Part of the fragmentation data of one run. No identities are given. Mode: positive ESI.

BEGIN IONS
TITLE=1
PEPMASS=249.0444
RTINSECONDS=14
82.9964 18
101.0068 59
113.0064 15
119.0176 37
129.0019 100
131.0175 17
143.0179 81
147.0125 56
155.0174 16
161.0282 29
END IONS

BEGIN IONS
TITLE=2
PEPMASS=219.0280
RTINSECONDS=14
82.9962 27
101.0071 79
113.0070 18
119.0181 36
129.0020 100
131.0182 22
143.0176 29
147.0127 50
148.0606 19
161.0289 16
END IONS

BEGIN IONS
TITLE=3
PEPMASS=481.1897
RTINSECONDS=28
179.1033 6
253.1389 6
267.1201 15
283.1496 7
291.0915 8
295.1534 11
309.1275 6
421.1710 9
463.1840 6
481.1899 100
END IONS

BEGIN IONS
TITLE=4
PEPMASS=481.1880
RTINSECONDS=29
120.0811 7
209.0765 6
251.1269 6
253.1029 8
253.1423 7
267.1224 12
272.1106 6
421.1633 6
463.1837 11
481.1882 100
END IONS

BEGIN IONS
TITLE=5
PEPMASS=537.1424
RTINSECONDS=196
205.0157 84
206.0186 10
223.0266 100
224.0305 8
241.0374 71
259.0478 13
295.1133 10
371.0805 44
372.0811 9
389.0883 20
END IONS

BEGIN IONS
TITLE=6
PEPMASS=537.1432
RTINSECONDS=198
205.0170 79
206.0222 11
223.0271 100
224.0289 9
241.0355 65
267.1182 12
295.1155 9
371.0788 37
372.0843 11
389.0910 16
END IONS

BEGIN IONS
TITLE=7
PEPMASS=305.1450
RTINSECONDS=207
121.0991 8
123.0441 11
123.0814 5
131.0480 13
132.0806 5
137.0947 10
139.0055 7
160.0740 100
161.0756 7
221.1128 7
END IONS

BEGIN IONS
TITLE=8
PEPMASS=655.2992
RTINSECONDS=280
97.0631 11
209.0746 12
283.1145 11
337.1671 10
343.1654 18
345.1457 100
346.1432 27
353.1564 12
470.2298 18
514.2188 10
END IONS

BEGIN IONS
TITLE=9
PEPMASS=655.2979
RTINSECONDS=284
197.0784 11
255.1217 9
271.1093 7
345.1438 100
346.1485 21
357.1432 9
385.1806 7
510.1720 11
514.2179 7
528.1885 12
END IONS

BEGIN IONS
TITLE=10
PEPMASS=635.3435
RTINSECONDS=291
123.0409 8
387.1913 100
388.1961 19
464.2154 24
465.2239 27
466.2346 13
510.2614 18
511.2642 13
589.3025 17
590.2999 8
END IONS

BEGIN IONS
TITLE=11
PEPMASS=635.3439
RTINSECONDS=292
123.0410 7
357.1450 10
387.1922 100
388.1931 23
464.2212 32
465.2241 36
466.2306 15
510.2599 15
511.2661 19
589.2998 15
END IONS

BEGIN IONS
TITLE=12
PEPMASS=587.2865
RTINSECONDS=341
123.0402 11
137.0551 8
209.0768 10
255.1198 11
299.1386 100
300.1438 14
301.1560 8
343.1641 14
558.0134 15
587.2880 80
END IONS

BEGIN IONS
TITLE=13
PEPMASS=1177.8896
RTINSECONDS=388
339.2679 6
357.2788 100
358.2822 26
359.2852 4
375.2894 18
376.2924 5
393.2997 2
767.5839 3
785.5936 16
786.5972 9
END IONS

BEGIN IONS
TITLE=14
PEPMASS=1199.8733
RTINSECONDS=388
415.2817 100
416.2856 25
417.2893 3
433.2924 12
434.2935 3
807.5751 18
808.5774 9
809.5796 3
END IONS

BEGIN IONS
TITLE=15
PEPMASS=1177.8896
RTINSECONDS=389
339.2681 6
357.2788 100
358.2818 26
359.2854 3
375.2892 16
376.2920 4
767.5825 2
785.5936 12
786.5976 6
END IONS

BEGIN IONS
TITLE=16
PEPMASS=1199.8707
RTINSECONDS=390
413.2660 9
414.2659 2
415.2818 100
416.2849 26
417.2888 4
433.2898 11
434.2959 4
807.5735 17
808.5772 10
809.5794 3
END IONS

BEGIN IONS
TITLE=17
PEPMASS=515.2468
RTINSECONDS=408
86.0945 7
104.1056 22
123.0393 9
124.9990 6
181.0816 5
184.0724 100
209.0774 6
255.1196 6
267.1184 6
502.3311 6
END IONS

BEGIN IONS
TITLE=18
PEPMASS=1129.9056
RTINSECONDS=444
169.1215 2
177.1622 3
195.1362 3
223.1682 3
323.2721 5
341.2838 14
342.2867 3
359.2941 100
360.2970 25
361.3009 3
END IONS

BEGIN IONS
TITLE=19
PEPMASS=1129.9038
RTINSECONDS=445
149.1311 3
195.1364 3
209.1525 3
249.1833 3
323.2721 6
341.2840 16
342.2870 4
359.2940 100
360.2976 25
361.3006 3
END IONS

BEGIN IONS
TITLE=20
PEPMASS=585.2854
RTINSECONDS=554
123.0410 84
137.0571 43
181.0835 55
197.0772 46
209.0761 46
223.0940 45
255.1203 54
313.1574 44
329.1555 100
558.0175 43
END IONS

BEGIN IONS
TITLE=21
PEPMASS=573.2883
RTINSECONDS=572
123.0399 77
123.0791 45
137.0565 60
179.0677 38
181.0822 55
195.0981 37
197.0768 55
209.0762 35
255.1188 54
329.1575 100
END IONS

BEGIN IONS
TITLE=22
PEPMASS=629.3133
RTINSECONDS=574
123.0409 64
123.0782 51
137.0564 59
181.0825 91
195.0972 48
197.0762 62
223.0934 47
255.1189 58
313.1628 49
329.1594 100
END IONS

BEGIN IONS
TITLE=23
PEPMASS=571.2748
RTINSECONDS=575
123.0406 100
123.0798 47
137.0565 38
181.0826 59
195.0987 46
197.0755 66
209.0781 45
237.1093 38
255.1207 61
329.1568 71
END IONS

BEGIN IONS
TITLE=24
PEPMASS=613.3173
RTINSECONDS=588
123.0401 100
123.0783 63
137.0566 54
181.0819 77
197.0770 66
209.0764 49
295.1506 46
311.1461 49
313.1603 57
329.1562 79
END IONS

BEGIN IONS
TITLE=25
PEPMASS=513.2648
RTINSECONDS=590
123.0397 100
123.0786 67
137.0556 61
193.0826 59
195.0975 58
197.0788 48
209.0763 72
237.1104 52
255.1193 51
267.1200 77
END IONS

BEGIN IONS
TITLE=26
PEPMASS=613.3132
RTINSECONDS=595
123.0403 100
123.0787 53
137.0549 55
181.0813 93
195.0992 52
197.0778 49
209.0775 62
255.1196 59
313.1603 56
329.1568 100
END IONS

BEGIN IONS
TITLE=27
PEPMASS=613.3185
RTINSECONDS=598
123.0401 86
123.0792 79
181.0819 64
193.0831 55
195.0981 63
209.0768 55
311.1460 63
313.1609 63
329.1559 100
341.1587 55
END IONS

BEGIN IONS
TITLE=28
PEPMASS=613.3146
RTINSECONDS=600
123.0404 83
137.0557 61
181.0822 82
197.0772 46
209.0766 46
237.1069 52
255.1185 54
313.1624 61
329.1546 100
341.1554 42
END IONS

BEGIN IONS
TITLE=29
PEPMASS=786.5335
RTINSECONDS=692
123.0794 8
124.0854 100
255.1205 8
495.2639 33
551.3267 35
552.3359 17
607.3928 44
608.3942 20
663.4545 37
664.4595 18
END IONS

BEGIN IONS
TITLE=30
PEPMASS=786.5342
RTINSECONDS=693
124.0858 100
125.0888 7
495.2661 30
496.2701 10
551.3284 46
552.3297 17
607.3912 48
608.3954 20
663.4537 37
664.4585 17
END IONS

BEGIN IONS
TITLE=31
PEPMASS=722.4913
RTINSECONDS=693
439.2020 17
495.2660 85
496.2706 27
551.3285 96
552.3325 35
607.3911 100
608.3949 39
663.4536 60
664.4574 26
685.4335 18
END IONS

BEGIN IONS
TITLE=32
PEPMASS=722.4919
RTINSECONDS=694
439.2025 24
495.2657 100
496.2702 30
551.3286 98
552.3315 36
607.3900 87
608.3950 36
663.4550 62
664.4562 27
685.4354 20
END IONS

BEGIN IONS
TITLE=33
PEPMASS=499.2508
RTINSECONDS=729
123.0394 100
123.0784 35
124.0854 50
181.0830 54
183.0624 33
195.0983 37
197.0768 35
237.1064 33
255.1198 44
295.1514 35
END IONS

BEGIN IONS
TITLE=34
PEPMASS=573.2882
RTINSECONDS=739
123.0403 62
137.0562 42
181.0816 58
195.0965 35
197.0765 32
209.0768 35
237.1092 30
255.1206 39
313.1634 36
329.1555 100
END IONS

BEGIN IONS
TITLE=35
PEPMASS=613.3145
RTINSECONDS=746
123.0399 67
137.0570 42
181.0820 43
183.0616 45
195.0973 39
209.0785 54
237.1093 51
255.1188 47
313.1602 55
329.1555 100
END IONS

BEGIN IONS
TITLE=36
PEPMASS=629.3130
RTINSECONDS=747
123.0401 56
181.0827 33
183.0616 36
197.0768 40
209.0756 39
255.1191 64
313.1596 45
323.1447 43
329.1554 100
341.1568 58
END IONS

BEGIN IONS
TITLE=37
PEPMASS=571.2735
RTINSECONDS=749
123.0402 100
137.0556 62
181.0812 94
183.0623 39
195.0982 57
197.0784 52
209.0776 39
255.1184 52
313.1627 47
329.1560 85
END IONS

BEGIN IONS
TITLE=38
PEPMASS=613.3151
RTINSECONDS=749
123.0400 51
181.0833 56
195.0976 36
197.0775 40
209.0775 43
237.1081 48
255.1189 50
313.1615 47
329.1563 100
341.1562 64
END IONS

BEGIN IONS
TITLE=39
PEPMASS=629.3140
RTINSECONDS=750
123.0400 46
137.0556 30
181.0820 43
195.0974 26
197.0770 38
209.0777 52
255.1182 39
313.1603 30
329.1565 100
341.1538 27
END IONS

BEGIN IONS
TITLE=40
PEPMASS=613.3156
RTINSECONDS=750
123.0403 100
137.0556 57
181.0826 71
183.0618 44
237.1084 54
255.1193 81
311.1435 59
313.1604 40
329.1559 87
341.1552 51
END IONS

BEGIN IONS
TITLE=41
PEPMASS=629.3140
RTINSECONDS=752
123.0395 57
137.0560 42
181.0824 54
197.0763 33
209.0768 35
255.1202 63
267.1180 32
313.1571 41
323.1453 33
329.1557 100
END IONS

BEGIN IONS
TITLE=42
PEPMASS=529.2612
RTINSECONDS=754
123.0406 100
137.0572 45
181.0818 56
195.0974 33
197.0756 67
209.0774 63
255.1167 57
267.1186 51
283.1121 39
329.1588 45
END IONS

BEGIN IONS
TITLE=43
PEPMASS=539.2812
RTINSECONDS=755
123.0394 100
137.0563 38
177.0859 36
181.0818 45
209.0764 38
223.0930 46
235.1284 38
237.1093 49
293.1349 41
295.1500 49
END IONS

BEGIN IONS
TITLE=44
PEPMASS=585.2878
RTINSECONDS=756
123.0405 63
181.0809 45
195.0980 28
197.0766 43
209.0771 50
223.0919 25
255.1195 35
313.1614 37
329.1573 100
341.1566 29
END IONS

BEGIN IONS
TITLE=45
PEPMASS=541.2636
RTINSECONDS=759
123.0399 100
137.0553 42
181.0817 70
193.0817 43
195.0986 40
209.0759 51
237.1101 54
267.1183 35
295.1500 35
539.2786 35
END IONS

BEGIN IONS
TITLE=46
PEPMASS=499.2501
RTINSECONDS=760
123.0400 100
137.0560 44
181.0818 60
197.0771 37
209.0782 50
223.0933 47
235.1297 42
251.1250 38
255.1194 71
499.2482 38
END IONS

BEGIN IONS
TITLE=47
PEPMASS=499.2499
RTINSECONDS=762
123.0402 100
137.0552 61
181.0822 83
193.0811 40
195.0970 63
197.0782 45
209.0768 58
223.0926 47
237.1087 44
255.1183 75
END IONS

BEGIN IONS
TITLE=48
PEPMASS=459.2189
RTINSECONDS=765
123.0408 89
137.0561 56
165.0526 36
181.0816 44
183.0614 49
193.0798 32
195.0986 42
197.0763 36
255.1191 100
269.1336 35
END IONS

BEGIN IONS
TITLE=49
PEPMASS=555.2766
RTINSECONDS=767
123.0403 100
137.0560 41
181.0818 56
183.0607 35
195.0995 54
197.0773 44
209.0767 45
237.1102 42
251.1256 38
255.1182 43
END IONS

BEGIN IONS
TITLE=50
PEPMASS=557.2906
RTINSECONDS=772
123.0398 85
181.0821 100
197.0781 59
223.0937 50
237.1080 76
253.1032 46
255.1173 48
295.1498 45
555.2798 44
557.2936 48
END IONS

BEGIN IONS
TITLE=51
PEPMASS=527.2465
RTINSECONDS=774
123.0395 100
137.0561 38
181.0813 43
193.0826 40
209.0777 54
223.0938 40
237.1102 44
267.1188 53
283.1113 36
525.2667 34
END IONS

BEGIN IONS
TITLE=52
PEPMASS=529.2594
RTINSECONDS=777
123.0397 100
137.0559 53
181.0809 84
195.0983 37
197.0782 66
209.0759 76
211.0934 53
223.0929 64
255.1202 87
267.1196 77
END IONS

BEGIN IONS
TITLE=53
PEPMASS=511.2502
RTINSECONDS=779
123.0407 100
181.0825 38
193.0814 37
197.0765 38
209.0769 71
223.0931 36
255.1196 34
267.1196 63
509.2433 32
511.2494 41
END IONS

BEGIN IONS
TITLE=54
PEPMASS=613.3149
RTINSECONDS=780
123.0407 75
137.0565 62
181.0824 72
195.0985 48
197.0769 55
209.0783 49
237.1095 45
255.1199 58
313.1623 68
329.1566 100
END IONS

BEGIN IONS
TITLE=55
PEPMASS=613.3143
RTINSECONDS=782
123.0400 100
137.0546 50
181.0828 84
195.0981 61
209.0769 65
237.1083 55
255.1198 72
311.1458 52
313.1618 56
329.1536 97
END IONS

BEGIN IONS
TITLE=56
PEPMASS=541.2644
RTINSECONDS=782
123.0393 100
137.0562 49
181.0817 95
195.0974 46
197.0786 59
209.0776 57
223.0907 57
255.1179 58
295.1492 63
539.2822 58
END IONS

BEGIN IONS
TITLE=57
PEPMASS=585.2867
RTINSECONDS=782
123.0404 79
137.0564 38
181.0826 68
197.0762 60
209.0774 71
223.0929 45
255.1196 46
313.1607 52
329.1563 100
341.1564 40
END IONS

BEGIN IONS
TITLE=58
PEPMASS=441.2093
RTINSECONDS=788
123.0406 100
181.0835 51
183.0617 31
197.0779 48
209.0764 36
223.0930 33
237.1101 44
251.1243 31
255.1198 61
439.2278 34
END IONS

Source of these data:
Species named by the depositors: Homo sapiens
MS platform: maXis
Preparation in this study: Ethanol extraction of food, fecal and plasma samples; C18 reversed-phase UHPLC, positive polarity, Bruker maXis Impact qTOF LC-MS/MS.
Extract: ethanol
Method: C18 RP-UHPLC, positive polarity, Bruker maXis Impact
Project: CIAO C18-LC-MS/MS Positive Polarity
